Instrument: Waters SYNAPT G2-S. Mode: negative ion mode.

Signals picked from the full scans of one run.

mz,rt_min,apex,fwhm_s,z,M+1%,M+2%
183.101,3.00,1.2e3,50,-,-,-
269.010,3.00,8.5e2,49,-,-,-
227.090,3.00,7.8e2,33,-,-,-
461.195,3.00,5.8e2,42,-,-,-
164.071,3.08,1.4e3,20,-,-,-
213.112,3.08,8.9e2,33,-,-,-
327.014,3.08,6.3e2,20,-,-,-
231.064,3.08,4.7e2,40,-,-,-
449.138,3.08,4.4e2,53,-,-,-
111.009,3.14,1.4e3,35,-,-,-
477.129,3.14,1.4e3,17,-,-,-
171.102,3.14,1.2e3,20,-,-,-
431.093,3.14,1.1e3,21,-,-,-
461.099,3.14,9.4e2,17,-,-,-
315.177,3.14,7.8e2,20,-,-,-
259.116,3.14,6.9e2,21,-,-,-
315.050,3.14,5.9e2,41,-,-,-
261.073,3.14,5.3e2,33,-,-,-
277.105,3.14,5.2e2,24,-,-,-
463.114,3.14,4.8e2,45,-,-,-
435.122,3.14,3.7e2,33,-,-,-
381.113,3.22,1.5e3,28,-,-,-
265.104,3.22,1.3e3,25,-,-,-
303.051,3.22,1.1e3,32,-,-,-
507.137,3.22,9.5e2,28,-,-,-
327.104,3.22,9.4e2,28,-,-,-
405.113,3.22,7.5e2,40,-,-,-
493.125,3.22,6.0e2,33,-,-,-
247.059,3.22,5.0e2,20,-,-,-
295.115,3.22,4.9e2,53,-,-,-
339.049,3.22,4.2e2,41,-,-,-
269.140,3.22,3.7e2,20,-,-,-
495.140,3.22,3.5e2,60,-,-,-
271.026,3.28,1.5e3,12,-,-,-
251.090,3.28,8.6e2,37,-,-,-
465.094,3.28,8.1e2,21,-,-,-
399.142,3.28,7.0e2,24,-,-,-
291.084,3.28,6.8e2,33,-,-,-
243.032,3.28,5.2e2,25,-,-,-
417.171,3.28,4.8e2,57,-,-,-
301.035,3.36,1.4e3,45,-,-,-
541.254,3.36,1.3e3,12,-,-,-
555.233,3.36,9.2e2,28,-,-,-
233.080,3.36,7.1e2,41,-,-,-
441.169,3.36,6.3e2,97,-,-,-
307.113,3.36,6.3e2,48,-,-,-
471.146,3.36,3.6e2,24,-,-,-
185.118,3.42,1.2e3,25,-,-,-
167.071,3.42,1.2e3,28,-,-,-
217.048,3.42,1.1e3,37,-,-,-
367.044,3.42,9.6e2,28,-,-,-
309.040,3.42,8.9e2,37,-,-,-
457.065,3.42,8.7e2,35,-,-,-
429.206,3.42,7.4e2,62,-,-,-
151.076,3.42,6.7e2,73,-,-,-
462.133,3.42,4.3e2,28,-,-,-
273.073,3.42,4.1e2,28,-,-,-
345.061,3.42,4.0e2,45,-,-,-
254.923,3.42,3.5e2,72,-,-,-
186.113,3.48,1.2e3,25,-,-,-
229.143,3.48,7.9e2,24,-,-,-
128.036,3.48,5.9e2,28,-,-,-
287.049,3.56,1.3e3,28,-,-,-
453.130,3.56,9.9e2,25,-,-,-
271.152,3.56,8.2e2,35,-,-,-
419.147,3.61,4.4e2,21,-,-,-
457.162,3.61,4.3e2,70,-,-,-
505.124,3.61,2.7e2,32,-,-,-
194.904,3.61,2.6e2,32,-,-,-
369.058,3.61,2.2e2,32,-,-,-
275.048,3.69,1.5e3,17,-,-,-
415.153,3.69,5.8e2,17,-,-,-
327.050,3.69,5.2e2,57,-,-,-
203.070,3.75,1.5e3,37,-,-,-
405.169,3.75,1.4e3,25,-,-,-
197.117,3.75,1.0e3,25,-,-,-
403.057,3.75,6.3e2,33,-,-,-
353.028,3.75,6.1e2,25,-,-,-
309.005,3.75,5.4e2,45,-,-,-
321.091,3.75,5.3e2,35,-,-,-
464.149,3.75,4.9e2,12,-,-,-
467.109,3.83,8.7e2,28,-,-,-
475.118,3.83,5.7e2,45,-,-,-
305.098,3.83,4.6e2,52,-,-,-
247.059,3.83,4.2e2,15,-,-,-
443.091,3.83,3.6e2,57,-,-,-
395.126,3.83,2.9e2,37,-,-,-
491.111,3.83,2.4e2,56,-,-,-
323.073,3.89,1.4e3,20,-,-,-
229.143,3.89,1.3e3,20,-,-,-
399.160,3.89,1.2e3,28,-,-,-
289.161,3.89,9.2e2,23,-,-,-
297.095,3.89,9.1e2,28,-,-,-
363.010,3.89,7.4e2,28,-,-,-
495.102,3.89,6.6e2,41,-,-,-
311.147,3.89,4.9e2,36,-,-,-
385.110,3.89,3.1e2,36,-,-,-
489.092,3.89,2.8e2,48,-,-,-
499.172,3.89,2.8e2,35,-,-,-
541.255,3.95,1.2e3,20,-,-,-
